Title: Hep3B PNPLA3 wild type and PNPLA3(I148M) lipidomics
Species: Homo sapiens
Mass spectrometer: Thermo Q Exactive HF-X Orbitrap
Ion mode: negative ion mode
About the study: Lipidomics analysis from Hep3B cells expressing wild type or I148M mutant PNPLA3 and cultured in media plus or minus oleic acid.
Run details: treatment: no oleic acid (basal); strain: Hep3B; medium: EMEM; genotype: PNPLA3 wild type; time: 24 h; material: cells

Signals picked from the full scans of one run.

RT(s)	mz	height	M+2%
241	616.284	9.0e4	-
241	407.169	6.5e4	-
241	359.071	5.8e4	-
241	568.602	5.8e4	-
241	477.255	4.1e4	-
241	834.295	3.8e4	-
242	212.979	3.4e5	-
242	594.378	2.6e5	-
242	384.935	1.7e5	-
242	280.983	6.4e4	-
242	227.982	4.9e4	-
242	678.254	4.8e4	-
242	207.088	4.6e4	-
242	483.392	4.4e4	-
243	214.409	6.4e4	-
244	595.381	7.4e4	-
245	212.965	3.8e4	-
247	506.325	2.6e5	-
258	578.346	5.7e4	-
281	552.367	7.4e4	-
285	464.314	2.2e5	-
292	554.383	8.7e4	9
294	466.330	6.5e4	-
295	582.378	1.7e5	8
296	299.259	5.6e4	-
298	494.325	7.6e4	-
307	635.417	8.7e4	-
307	348.954	5.1e4	-
313	355.158	9.3e4	-
313	250.964	5.1e4	-
313	407.169	4.9e4	-
314	473.282	7.5e4	-
314	481.332	5.4e4	-
314	400.156	5.4e4	-
314	239.092	4.6e4	-
314	262.075	3.8e4	-
315	255.233	2.2e5	-
315	316.948	1.4e5	-
315	214.405	5.8e4	-
315	221.154	4.6e4	-
315	582.881	4.5e4	-
315	280.983	4.2e4	-
316	232.986	3.1e5	-
316	293.176	1.5e5	-
316	440.888	4.4e4	-
317	764.607	9.8e4	-
317	812.586	8.2e4	-
317	514.893	7.6e4	-
317	409.311	4.2e4	-
319	618.851	3.7e4	-
322	368.961	1.1e5	-
322	758.588	4.9e4	110
323	859.587	3.4e5	-
323	839.619	7.9e4	-
323	207.088	6.9e4	-
323	727.648	5.5e4	-
323	294.951	4.3e4	-
323	271.016	2.1e5	-
323	811.582	1.5e5	-
323	381.174	1.3e5	-
323	743.595	6.6e4	-
324	742.632	2.1e5	-
324	264.934	1.1e5	-
324	378.918	1.0e5	-
324	310.931	8.9e4	-
324	357.280	8.6e4	-
324	452.923	7.9e4	-
324	327.254	6.9e4	-
324	304.914	6.6e4	-
324	214.405	6.5e4	-
324	426.171	6.3e4	-
324	637.432	4.4e4	-
324	372.901	4.1e4	-
324	829.592	4.1e4	-
324	397.169	4.1e4	-
324	362.942	4.0e4	-
325	860.590	2.5e5	-
325	735.582	1.8e5	41
325	446.906	8.3e4	-
325	520.910	7.8e4	-
325	840.622	5.9e4	-
325	508.876	3.8e4	-
326	715.613	6.6e4	55
326	300.975	5.8e4	-
326	576.863	4.1e4	-
327	743.635	1.0e5	-
354	533.292	4.2e4	-
361	596.393	1.8e5	9
361	534.356	9.3e4	-
363	508.341	2.7e5	6
365	210.969	5.4e4	-
370	859.587	1.7e5	25
371	811.582	8.5e4	-
373	742.632	1.3e5	-
373	446.376	1.2e5	9
374	715.613	5.9e4	40
374	214.403	3.9e4	-
376	839.619	6.3e4	-
377	467.214	7.4e4	-
377	581.207	5.5e4	-
383	407.247	5.1e4	-
383	521.240	4.0e4	-
388	736.585	1.3e5	-
388	758.588	3.8e4	-
390	743.595	7.0e4	-
404	431.316	4.8e4	-
405	625.270	3.7e4	-
406	212.964	4.4e4	-
407	327.290	3.8e4	-
411	494.362	1.1e5	-
412	883.513	3.8e4	-
414	582.414	7.8e4	-
418	409.311	6.4e4	-
423	727.648	3.9e4	-
423	812.585	7.7e4	-
423	773.642	4.2e4	-
424	815.487	3.2e5	16
424	520.910	1.2e5	-
424	383.189	6.0e4	-
425	839.619	1.5e5	-
425	841.628	1.1e5	-
425	283.264	1.1e5	-
425	743.636	8.7e4	-
425	316.948	8.6e4	-
425	795.636	8.3e4	-
425	300.975	5.7e4	-
425	309.280	4.5e4	-
425	399.184	4.3e4	-
426	764.607	1.0e5	-
426	452.922	5.9e4	-
426	407.169	4.8e4	-
426	582.880	4.1e4	-
427	789.529	3.8e4	-
433	789.472	7.5e4	-
434	593.406	1.2e5	-
436	638.419	3.8e4	-
440	661.439	1.2e5	-
440	691.503	5.7e4	-
440	692.507	4.1e4	-
443	348.954	7.8e4	-
443	871.184	6.9e4	-
444	329.033	1.8e5	-
444	387.103	4.5e4	-
445	232.986	2.1e5	-
445	242.994	6.8e4	-
445	430.069	6.5e4	-
445	207.088	5.9e4	-
445	344.979	5.5e4	-
445	215.129	4.3e4	-
446	839.618	1.9e5	-
446	829.592	1.0e5	-
446	264.934	9.8e4	-
446	791.612	9.3e4	-
446	858.130	8.3e4	-
446	294.950	7.8e4	-
446	865.036	6.5e4	-
446	1199.419	6.4e4	-
446	840.540	6.1e4	-
446	774.644	6.0e4	-
446	872.971	5.9e4	-
446	821.660	5.4e4	-
446	239.092	5.2e4	-
446	340.203	4.2e4	-
447	811.582	3.1e5	-
447	841.628	2.7e5	-
447	742.632	2.7e5	-
447	735.582	2.5e5	-
447	1001.478	2.2e5	19
447	995.460	1.5e5	-
447	407.168	1.5e5	-
447	214.400	1.4e5	-
447	299.919	1.3e5	-
447	473.282	1.3e5	-
447	1069.464	1.2e5	-
447	1732.010	1.1e5	-
447	1063.447	8.9e4	-
447	715.613	8.6e4	-
447	1137.451	8.4e4	-
447	737.580	8.2e4	-
447	210.884	7.7e4	-
447	773.642	6.2e4	-
447	212.881	6.1e4	-
447	744.598	6.1e4	-
447	302.829	5.9e4	-
447	216.375	5.8e4	-
447	1131.434	5.5e4	-
447	216.505	5.1e4	-
447	216.381	5.0e4	-
447	221.154	4.5e4	-
448	212.910	2.0e5	-
448	691.456	6.7e4	-
448	760.585	6.4e4	-
448	373.050	5.5e4	-
448	453.431	5.3e4	-
448	204.940	4.7e4	-
448	483.441	4.3e4	-
448	204.970	4.2e4	-
448	265.148	4.1e4	-
449	368.961	1.2e5	-
452	650.440	8.1e4	-
